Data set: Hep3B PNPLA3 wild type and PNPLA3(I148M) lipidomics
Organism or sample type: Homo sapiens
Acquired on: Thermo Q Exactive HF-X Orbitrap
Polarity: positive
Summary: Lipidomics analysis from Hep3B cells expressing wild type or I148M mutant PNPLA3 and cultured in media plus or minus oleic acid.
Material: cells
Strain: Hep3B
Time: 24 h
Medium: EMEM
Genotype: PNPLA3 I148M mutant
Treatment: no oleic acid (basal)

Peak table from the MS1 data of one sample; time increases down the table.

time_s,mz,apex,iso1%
1146,750.6963,5.3e5,-
1146,205.0747,5.0e5,-
1146,1500.4093,4.7e5,-
1147,989.6990,2.5e6,71
1147,688.6248,1.1e6,46
1147,1024.7968,9.0e5,76
1147,1366.9748,8.9e5,-
1148,973.7256,5.7e6,72
1148,1392.9899,2.5e6,91
1148,778.7635,7.4e5,-
1148,214.4748,6.2e5,-
1148,802.7643,5.8e5,43
1148,548.4752,4.8e5,-
1148,1401.9787,1.8e6,67
1148,804.7790,9.3e5,54
1148,1001.9051,4.7e5,-
1149,839.6520,1.3e6,-
1149,874.7489,8.2e5,62
1149,1423.9588,7.3e5,79
1150,892.7387,5.0e6,65
1150,1427.9940,4.3e6,90
1150,823.6782,4.2e6,56
1150,1449.9721,1.8e6,103
1150,547.4717,1.2e6,-
1150,1483.0362,1.1e6,105
1150,1046.8163,1.1e6,68
1150,897.6973,6.1e5,-
1151,932.7697,2.7e6,71
1151,798.6653,2.7e6,-
1151,848.7338,1.1e6,-
1151,916.6862,6.9e5,-
1151,519.4404,6.6e5,-
1151,573.4875,5.7e5,-
1152,873.6929,4.4e6,53
1153,847.6774,3.3e6,62
1153,889.6676,1.2e6,78
1153,863.6506,9.6e5,38
1153,840.6557,6.5e5,-
1154,601.5186,2.4e6,-
1155,1475.9861,2.0e6,112
1155,762.6002,6.4e5,53
1155,411.3617,4.9e5,-
1156,1454.0092,4.6e6,95
1156,724.6802,1.2e6,-
1156,755.6951,1.2e6,-
1156,602.5220,1.1e6,-
1156,698.6658,9.5e5,55
1157,936.7431,3.6e6,61
1157,901.6467,2.9e6,67
1157,664.6962,2.5e6,49
1157,781.6124,1.5e6,41
1157,535.3778,1.4e6,-
1157,671.5034,1.3e6,-
1157,713.5500,1.3e6,61
1157,1250.1360,1.2e6,103
1157,467.3154,1.1e6,-
1157,509.3623,9.3e5,-
1157,577.4248,8.6e5,-
1157,727.5654,8.1e5,-
1157,441.2989,8.0e5,-
1157,982.7855,7.7e5,72
1157,659.5108,7.6e5,-
1157,739.5687,7.5e5,47
1157,237.1118,7.3e5,-
1157,591.4406,7.0e5,-
1157,1743.4029,6.5e5,150
1157,646.4912,6.0e5,-
1157,523.3782,5.9e5,-
1157,455.3152,5.7e5,-
1158,830.7243,2.1e6,66
1158,383.3305,1.4e6,-
1158,603.4407,1.2e6,42
1158,399.2523,9.9e5,-
1158,1268.1626,9.4e5,39
1158,645.4905,6.8e5,-
1159,958.7848,1.5e6,-
1159,1407.0045,9.9e5,89
1160,965.6992,2.9e6,63
1160,991.7143,1.7e6,64
1160,1000.7975,1.6e6,-
1160,1001.7541,1.1e6,64
1160,599.5027,9.2e5,51
1160,1026.8122,7.5e5,69
1160,861.6950,6.5e5,55
1160,367.3358,6.1e5,-
1160,986.8123,5.6e5,-
1161,856.7388,4.8e6,65
1161,975.7409,4.1e6,66
1161,1022.8164,3.4e6,84
1161,1000.9019,7.0e5,-
1161,887.7131,7.0e5,-
1161,1565.4142,6.9e5,96
1161,1223.1098,5.7e5,-
1161,536.4374,4.8e5,-
1162,1433.0214,2.8e6,80
1162,1442.0057,7.8e5,-
1162,1480.0228,5.2e5,101
1162,900.7597,5.0e5,-
1163,1497.0507,4.0e6,78
1163,811.6776,1.8e6,-
1163,370.3546,9.6e5,-
1163,866.6690,5.7e5,-
1163,743.6409,5.3e5,-
1163,1797.4901,9.2e5,124
1163,535.4718,8.7e5,-
1163,230.1235,7.1e5,-
1163,223.6905,5.9e5,-
1163,863.7478,4.8e5,-
1164,889.6675,6.3e6,63
1164,924.7657,5.0e6,46
1164,950.7794,4.9e6,55
1164,1459.0363,4.3e6,86
1164,549.4872,4.0e6,45
1164,523.4718,3.4e6,37
1164,785.6630,1.8e6,67
1164,851.7092,1.6e6,64
1164,937.8035,1.5e6,-
1164,895.6539,1.4e6,-
1164,1771.4766,1.4e6,132
1164,600.4679,1.2e6,-
1164,438.3788,1.1e6,-
1164,1776.4323,9.3e5,112
1164,595.4715,8.8e5,-
1164,902.6308,8.4e5,-
1164,649.5188,7.9e5,-
1164,878.7309,7.5e5,-
1164,836.7326,7.2e5,77
1164,495.4405,6.8e5,-
1164,313.1430,6.7e5,-
1164,223.6843,5.9e5,-
1164,239.1487,5.8e5,-
1164,725.6551,5.0e5,-
1164,680.6388,4.9e5,-
1164,275.2772,4.9e5,-
1164,509.4563,4.8e5,-
1165,746.6574,3.7e6,28
1165,1745.4588,1.4e6,136
1165,623.5023,1.4e6,62
1165,621.4881,1.3e6,36
1165,214.4694,1.1e6,-
1165,804.7796,1.1e6,-
1165,408.3680,6.7e5,-
1165,920.8763,6.5e5,-
1165,507.4404,5.5e5,-
1165,561.4870,5.3e5,-
1167,725.6872,1.9e6,-
1167,778.7638,1.2e6,44
1167,886.9808,9.6e5,-
1167,391.2837,6.2e5,-
1167,887.9722,5.5e5,-
1168,797.6601,1.1e6,-
1168,1048.8328,7.0e5,-
1168,912.7712,6.0e5,-
1168,487.0144,5.5e5,-
1168,703.5393,5.4e5,-
1168,862.7496,5.0e5,-
1169,951.7404,5.8e6,73
1169,967.7140,3.0e6,60
1169,1022.8151,2.9e6,85
1169,1002.8119,1.0e6,80
1170,1485.0521,1.3e6,100
1170,812.6813,1.1e6,-
1170,813.6847,9.1e5,-
1170,1548.3833,8.8e5,122
1170,1528.4205,5.4e5,65
1170,883.7580,5.8e6,-
1170,941.6989,4.5e6,65
1170,1565.4137,2.5e6,104
1170,976.7956,2.0e6,65
1170,969.8356,1.5e6,-
1170,962.8149,1.2e6,57
1170,1001.7563,1.1e6,59
1170,988.8302,7.0e5,-
1171,856.7390,4.4e6,62
1171,1395.0059,3.4e6,88
1171,837.6934,1.5e6,59
1171,863.7096,9.9e5,-
1171,931.9155,9.1e5,57
1171,882.8070,5.6e5,81
1171,853.6673,5.1e5,-
1171,912.6588,4.9e5,-
1172,968.9169,2.3e6,76
1172,951.8833,1.9e6,66
1172,887.7094,1.1e6,66
1172,975.7416,7.4e5,79
1173,1368.9892,9.9e5,76
1173,1010.8175,9.1e5,91
1174,1451.9897,9.2e5,91
1175,977.7544,2.5e6,66
1175,984.8031,1.6e6,84
1175,1251.1393,1.3e6,37
1175,1267.1596,1.2e6,72
1175,1478.0033,1.1e6,100
1175,1403.9949,1.0e6,98
1175,1250.1369,9.4e5,-
1175,993.7303,8.9e5,73
1175,856.7955,8.2e5,-
1175,1377.9794,6.8e5,68
1175,1398.0160,5.5e5,-
1176,1430.0099,2.4e6,90
1176,1026.8360,6.0e5,-
1176,889.7229,5.8e5,-
1176,1028.8278,5.7e5,-
1176,506.0373,4.9e5,-
1177,926.7802,3.2e6,47
1177,1456.0244,2.8e6,74
1177,865.6682,2.6e6,62
1177,1723.4756,6.1e5,147
1177,786.5995,5.4e5,-
1177,1755.4507,4.9e5,-
1177,880.7462,4.8e5,-
1178,917.6988,4.7e6,50
1178,891.6838,4.5e6,51
1178,683.6082,4.2e6,-
1178,927.7378,4.0e6,-
1178,952.7972,2.5e6,58
1178,912.7972,1.2e6,57
1178,938.8173,1.1e6,-
1178,944.7173,1.1e6,-
1178,1749.4909,8.7e5,-
1178,625.5185,8.5e5,-
1178,681.5949,7.0e5,-
1178,1425.9763,6.7e5,70
1178,679.6343,6.6e5,-
1178,905.6899,6.1e5,-
1178,863.2919,6.1e5,-
1178,674.6190,5.4e5,-
1178,651.5338,5.3e5,-
1178,788.6144,4.9e5,-
1178,958.7852,2.4e6,73
1178,599.5029,1.0e6,-
1178,978.8107,9.7e5,69
1178,597.4875,8.9e5,-
1178,1775.5050,5.8e5,-
1178,256.2633,5.0e5,-
1179,658.5959,1.2e6,-
1180,876.7643,4.5e6,-
1180,383.3304,2.6e6,-
1180,843.6721,1.1e6,-
1180,878.7717,1.0e6,-
1180,1647.4429,9.6e5,127
1180,218.2112,7.3e5,-
1180,686.6576,6.4e5,-
1181,815.6524,5.2e6,62
1181,520.5085,2.7e6,42
1181,1602.3824,2.3e6,118
1181,1673.4586,1.2e6,124
1181,804.7796,1.2e6,-
1181,939.7400,1.1e6,-
1181,813.9060,1.1e6,-
1181,929.6992,9.5e5,-
1181,563.5028,8.6e5,-
1181,681.4830,7.0e5,-
1181,205.1812,5.7e5,-
1182,850.7474,6.6e6,59
1182,1623.4427,4.5e6,102
1182,1576.3666,3.2e6,80
1182,578.5221,3.0e6,-
1182,913.7250,1.8e6,88
1182,837.7728,1.6e6,-
1182,1629.4030,1.4e6,97
1182,788.2117,1.4e6,-
1182,512.4156,1.1e6,-
1182,827.6572,9.4e5,-
1182,802.3284,9.0e5,-
1182,1619.3594,8.9e5,-
1182,906.8488,7.4e5,-
1182,205.1858,7.4e5,-
1182,790.5894,5.8e5,-
1183,1545.3965,5.0e6,124
1183,877.7678,3.2e6,-
1183,1550.3513,2.0e6,80
1183,1520.3829,1.9e6,-
1183,801.3140,1.4e6,-
1183,887.7087,9.9e5,-
1183,672.5254,9.2e5,-
1183,701.5824,8.8e5,-
1183,789.2044,8.2e5,-
1183,394.3524,7.6e5,-
1183,424.3628,6.8e5,-
1184,824.7359,2.8e6,56
1184,1499.0637,1.4e6,65
1184,1435.0360,1.2e6,93
1184,814.8955,7.4e5,-
1184,932.8639,7.0e5,-
1184,964.7951,6.7e5,-
1184,811.7569,5.7e5,-
1184,350.3262,5.1e5,-
1185,551.5032,6.3e6,32
1185,841.6679,4.2e6,63
1185,789.6367,2.4e6,60
1185,1649.4572,2.2e6,125
1185,996.8007,6.8e6,76
1185,960.8010,2.4e6,81
1185,1462.0540,1.3e6,-
1185,1628.3986,1.2e6,-
1185,1409.0186,8.2e5,107
1185,922.8409,7.1e5,-
1186,601.5185,2.7e6,46
1186,1675.4713,1.9e6,119
1186,901.7871,1.1e6,-
1186,979.8177,1.0e6,-
1186,889.8037,9.9e5,-
1186,1654.4110,9.6e5,99
1186,623.5028,8.2e5,-
1186,1706.4393,8.1e5,-
1186,1680.4273,7.9e5,-
1186,211.1326,6.8e5,-
1186,854.0028,5.6e5,-
1186,256.2630,5.2e5,-
1187,547.4717,5.7e6,40
1187,902.7813,3.5e6,54
1187,1725.4899,1.7e6,95
1187,1699.4739,1.4e6,139
1187,338.3414,9.4e5,-
1187,1751.5019,8.6e5,-
1187,970.8392,7.2e5,-
1187,900.7383,6.5e5,-
1187,1802.5256,5.6e5,-
1188,917.6996,4.1e6,-
1188,867.6837,3.7e6,53
1188,573.4871,3.0e6,40
1188,952.7962,2.4e6,51
1188,1051.8480,1.3e6,-
1188,504.0406,8.3e5,-
1188,1731.4522,6.6e5,98
1188,546.2843,6.4e5,-
1188,285.2418,5.1e5,-
1189,1267.1623,1.9e6,113
1189,597.4875,1.1e6,-
1189,927.7869,1.1e6,-
1189,895.7570,1.1e6,-
1189,1266.1325,8.0e5,-
1189,1487.0659,7.1e5,101
1189,1463.0591,5.2e5,-
1190,875.7090,6.1e6,81
1190,1250.1350,2.6e6,91
1190,891.6830,2.3e6,71
1190,1461.0490,1.3e6,-
1190,1230.1665,8.1e5,83
1190,980.7746,7.6e5,-
1190,681.5954,6.8e5,-
1190,716.5511,5.4e5,-
1191,1003.7736,2.9e6,85
1191,708.6088,6.4e5,-
1191,1003.8345,5.6e5,-
1191,420.3318,5.4e5,-
1192,1019.7467,1.4e6,76
1192,400.3207,6.3e5,-
1192,723.5109,5.9e5,-
1193,904.7437,2.8e6,-
1193,759.6728,1.5e6,59
1193,282.2790,1.0e6,-
1193,914.8158,9.6e5,-
1193,905.6976,9.2e5,-
1193,1419.0059,6.1e5,-
1193,893.6987,3.2e6,63
1193,889.7262,2.5e6,80
1193,928.7959,2.4e6,73
1193,986.8171,1.5e6,73
1193,787.6771,1.4e6,55
1193,939.8091,1.1e6,-
1193,920.7187,1.1e6,-
1193,829.7258,7.2e5,-
1193,941.7544,6.9e5,-
1193,1754.5236,6.3e5,-
1193,931.7150,6.2e5,-
1193,966.8141,6.0e5,-
1193,275.2772,5.2e5,-
1194,915.7407,2.4e6,57
1194,704.6296,1.3e6,-
1194,863.7091,1.2e6,-
1194,1703.4952,8.9e5,-
1194,234.0970,8.7e5,-
1194,271.1512,8.2e5,-
1194,1728.5052,7.3e5,-
1195,1050.8511,1.1e6,-
1195,627.5340,7.5e5,-
1195,1013.8340,5.5e5,-
1196,1449.0512,4.8e6,70
1196,1004.8252,2.5e6,-
1196,977.7570,2.1e6,67
1196,1406.0107,1.7e6,47
1196,990.8427,1.6e6,-
1196,841.7146,1.0e6,-
1196,761.5862,9.2e5,-
1197,969.7295,4.1e6,71
1197,657.5926,3.2e6,-
1197,603.5339,2.9e6,46
1197,1397.0218,1.8e6,86
1197,890.7799,1.7e6,61
1197,589.5184,1.5e6,-
1197,1880.5732,1.3e6,-
1197,1663.4748,7.2e5,-
1198,839.7099,4.4e6,-
1198,649.5179,3.2e6,51
1198,535.4715,3.1e6,48
1198,964.8268,3.1e6,77
1198,985.8795,2.8e6,32
1198,1739.5044,2.7e6,128
